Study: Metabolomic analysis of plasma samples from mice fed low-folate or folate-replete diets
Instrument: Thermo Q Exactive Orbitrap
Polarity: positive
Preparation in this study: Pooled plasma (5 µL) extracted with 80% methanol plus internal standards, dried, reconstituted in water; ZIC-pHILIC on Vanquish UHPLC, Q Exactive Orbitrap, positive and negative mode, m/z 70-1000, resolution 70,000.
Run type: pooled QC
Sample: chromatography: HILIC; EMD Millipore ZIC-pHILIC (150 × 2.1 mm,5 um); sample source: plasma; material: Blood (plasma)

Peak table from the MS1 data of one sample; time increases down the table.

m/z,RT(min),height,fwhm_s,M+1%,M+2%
221.035,5.64,2.2e5,14,-,-
231.074,5.66,2.2e5,17,-,-
186.185,5.66,1.4e5,31,-,-
514.312,5.67,6.2e5,22,26,-
316.136,5.67,2.3e5,33,-,-
235.050,5.67,2.2e5,15,-,-
146.060,5.67,1.7e5,20,-,-
87.399,5.67,1.5e5,10,-,-
321.042,5.67,1.5e5,14,-,-
399.019,5.67,1.0e5,13,-,-
303.228,5.67,8.4e4,18,-,-
192.066,5.69,7.6e5,19,10,-
223.033,5.69,1.3e5,12,-,-
115.075,5.69,9.8e4,17,-,-
284.124,5.69,8.8e4,22,-,-
138.116,5.71,6.2e5,17,-,-
173.128,5.71,3.5e5,21,-,-
132.142,5.71,2.9e5,9,-,-
133.099,5.71,2.7e5,20,-,-
219.170,5.71,2.6e5,9,-,-
146.118,5.71,1.5e5,15,-,-
193.095,5.71,1.3e5,85,-,-
301.172,5.71,1.2e5,17,-,-
84.508,5.71,1.1e5,13,-,-
237.048,5.71,1.1e5,16,-,-
94.065,5.71,1.1e5,20,-,-
371.217,5.71,8.8e4,19,-,-
183.083,5.71,8.7e4,12,-,-
87.510,5.71,8.7e4,23,-,-
522.379,5.71,8.4e4,14,-,-
136.076,5.73,3.2e5,20,-,-
139.125,5.73,1.2e5,8,-,-
226.119,5.73,1.0e5,27,-,-
294.154,5.75,6.0e5,36,-,-
370.233,5.75,2.9e5,41,-,-
86.099,5.75,2.9e5,9,-,-
91.107,5.75,2.0e5,20,-,-
86.075,5.75,1.7e5,9,-,-
748.272,5.75,1.2e5,22,-,-
837.614,5.75,1.1e5,6,-,-
261.121,5.75,1.1e5,43,-,-
380.173,5.75,7.8e4,15,-,-
176.066,5.77,3.8e5,23,-,-
129.066,5.77,3.7e5,15,-,-
217.068,5.77,2.7e5,21,-,-
874.452,5.77,2.3e5,10,-,-
84.508,5.77,1.5e5,8,-,-
274.201,5.77,1.2e5,24,-,-
139.076,5.77,1.1e5,7,-,-
120.044,5.77,1.1e5,17,-,-
163.087,5.77,9.6e4,18,-,-
139.112,5.77,9.1e4,28,-,-
90.066,5.77,8.8e4,9,-,-
152.071,5.77,7.9e4,54,-,-
221.092,5.79,2.8e5,33,-,-
116.107,5.79,2.5e5,15,-,-
87.399,5.79,2.3e5,13,-,-
132.143,5.79,2.3e5,7,-,-
86.076,5.79,1.3e5,16,-,-
86.100,5.79,1.1e5,9,-,-
174.113,5.79,1.1e5,28,-,-
168.102,5.79,1.0e5,40,-,-
757.555,5.79,8.2e4,17,-,-
835.074,5.81,7.5e5,31,-,-
132.108,5.81,2.3e5,15,-,-
187.058,5.81,1.7e5,14,-,-
701.557,5.81,1.3e5,10,-,-
800.615,5.81,9.9e4,14,-,-
259.104,5.81,9.3e4,15,-,-
336.192,5.81,8.9e4,16,-,-
705.580,5.81,8.0e4,10,-,-
229.118,5.83,1.9e5,21,-,-
92.045,5.83,1.6e5,33,-,-
100.112,5.83,1.6e5,15,-,-
127.039,5.83,1.1e5,22,-,-
422.184,5.83,1.1e5,19,-,-
200.092,5.83,9.7e4,13,-,-
759.534,5.83,9.0e4,10,-,-
835.744,5.85,8.9e5,29,-,-
204.202,5.85,3.9e5,9,-,-
369.351,5.85,3.1e5,36,-,-
102.091,5.85,2.4e5,6,-,-
303.071,5.85,2.4e5,12,-,-
190.107,5.85,2.3e5,24,-,-
840.731,5.85,1.9e5,9,-,-
843.069,5.85,1.8e5,17,-,-
763.592,5.85,1.3e5,20,-,-
84.508,5.85,1.3e5,20,-,-
187.108,5.85,1.1e5,10,-,-
87.510,5.85,1.1e5,19,-,-
216.098,5.85,1.0e5,13,-,-
92.082,5.85,9.7e4,19,-,-
773.585,5.85,9.5e4,13,-,-
212.164,5.85,9.2e4,6,-,-
92.639,5.85,8.5e4,12,-,-
383.217,5.87,5.7e5,106,-,-
103.955,5.87,3.0e5,8,-,-
521.329,5.87,1.2e5,23,-,-
154.044,5.87,1.1e5,10,-,-
191.169,5.87,1.1e5,22,-,-
127.087,5.87,9.0e4,45,-,-
164.071,5.89,1.7e5,19,-,-
199.169,5.89,1.5e5,16,-,-
124.039,5.89,1.2e5,22,-,-
325.053,5.89,1.0e5,17,-,-
92.044,5.89,9.7e4,22,-,-
270.145,5.89,8.0e4,20,-,-
100.112,5.91,2.2e5,8,-,-
76.078,5.91,1.8e5,10,-,-
228.098,5.91,1.8e5,14,-,-
843.405,5.91,1.2e5,10,-,-
77.073,5.91,1.1e5,12,-,-
169.097,5.91,1.0e5,19,-,-
146.081,5.91,1.0e5,21,-,-
167.101,5.91,9.0e4,15,-,-
204.084,5.91,8.9e4,8,-,-
97.040,5.91,8.1e4,26,-,-
161.096,5.91,7.9e4,12,-,-
204.045,5.93,6.4e5,13,-,-
76.093,5.93,1.0e5,13,-,-
172.170,5.94,8.8e5,25,13,-
186.112,5.94,4.8e5,16,-,-
160.133,5.94,3.6e5,13,-,-
676.207,5.94,2.8e5,27,-,-
172.097,5.94,1.6e5,21,-,-
140.082,5.94,1.3e5,35,-,-
206.140,5.94,8.1e4,13,-,-
162.080,5.96,1.8e5,11,-,-
92.112,5.96,1.4e5,10,-,-
735.571,5.96,1.3e5,21,-,-
840.399,5.96,1.2e5,6,-,-
115.123,5.96,1.1e5,34,-,-
142.123,5.96,8.8e4,12,-,-
420.331,5.96,8.3e4,12,-,-
112.050,5.98,9.3e5,14,-,-
205.121,5.98,9.2e5,16,-,-
167.082,5.98,3.3e5,21,-,-
121.028,5.98,3.2e5,14,-,-
842.735,5.98,2.1e5,23,-,-
621.063,5.98,1.5e5,24,-,-
205.116,5.98,1.4e5,16,-,-
240.142,5.98,1.2e5,23,-,-
353.207,5.98,1.2e5,24,-,-
173.137,5.98,1.0e5,23,-,-
196.061,5.98,9.6e4,10,-,-
204.136,6.00,6.3e5,19,-,-
74.096,6.00,1.8e5,110,-,-
125.107,6.00,1.8e5,71,-,-
228.123,6.00,1.6e5,21,-,-
394.189,6.00,1.6e5,23,-,-
158.081,6.00,1.5e5,30,-,-
126.055,6.00,1.1e5,20,-,-
116.071,6.02,8.0e5,18,-,-
204.048,6.02,7.0e5,7,13,-
204.139,6.02,3.5e5,8,-,-
204.155,6.02,2.0e5,17,-,-
204.069,6.02,1.3e5,15,-,-
147.984,6.02,1.2e5,31,-,-
150.066,6.02,1.0e5,8,-,-
90.065,6.02,9.8e4,11,-,-
122.071,6.02,8.3e4,7,-,-
829.085,6.04,9.6e5,46,-,-
132.095,6.04,9.2e5,13,-,-
204.201,6.04,6.6e5,7,-,-
84.044,6.04,4.8e5,15,-,-
204.103,6.04,2.6e5,17,-,-
127.073,6.04,2.0e5,11,-,-
207.130,6.04,1.8e5,15,-,-
204.089,6.04,1.7e5,19,-,-
515.315,6.04,1.3e5,5,-,-
168.090,6.06,6.3e5,14,-,-
177.088,6.06,5.2e5,15,-,-
168.069,6.06,5.1e5,23,-,-
186.160,6.06,1.6e5,23,-,-
210.079,6.06,1.5e5,13,-,-
269.124,6.06,1.2e5,20,-,-
146.053,6.06,1.0e5,14,-,-
87.175,6.06,8.8e4,26,-,-
202.180,6.08,8.0e5,30,21,-
106.086,6.08,5.3e5,18,-,-
433.331,6.08,3.9e5,354,-,-
184.064,6.08,3.6e5,14,-,-
212.016,6.08,1.9e5,11,-,-
614.180,6.08,1.9e5,15,-,-
250.074,6.08,1.7e5,19,-,-
115.075,6.08,1.6e5,14,-,-
136.064,6.08,1.6e5,9,-,-
384.221,6.08,1.5e5,27,-,-
90.066,6.08,1.4e5,15,-,-
87.510,6.08,1.3e5,11,-,-
86.076,6.08,1.3e5,9,-,-
84.395,6.08,1.2e5,34,-,-
86.951,6.08,1.1e5,6,-,-
834.760,6.10,3.7e5,36,-,-
874.453,6.10,3.7e5,14,-,-
87.399,6.10,2.8e5,13,-,-
118.071,6.10,2.5e5,19,-,-
84.508,6.10,2.1e5,14,-,-
137.027,6.10,1.7e5,14,-,-
773.586,6.10,1.7e5,8,-,-
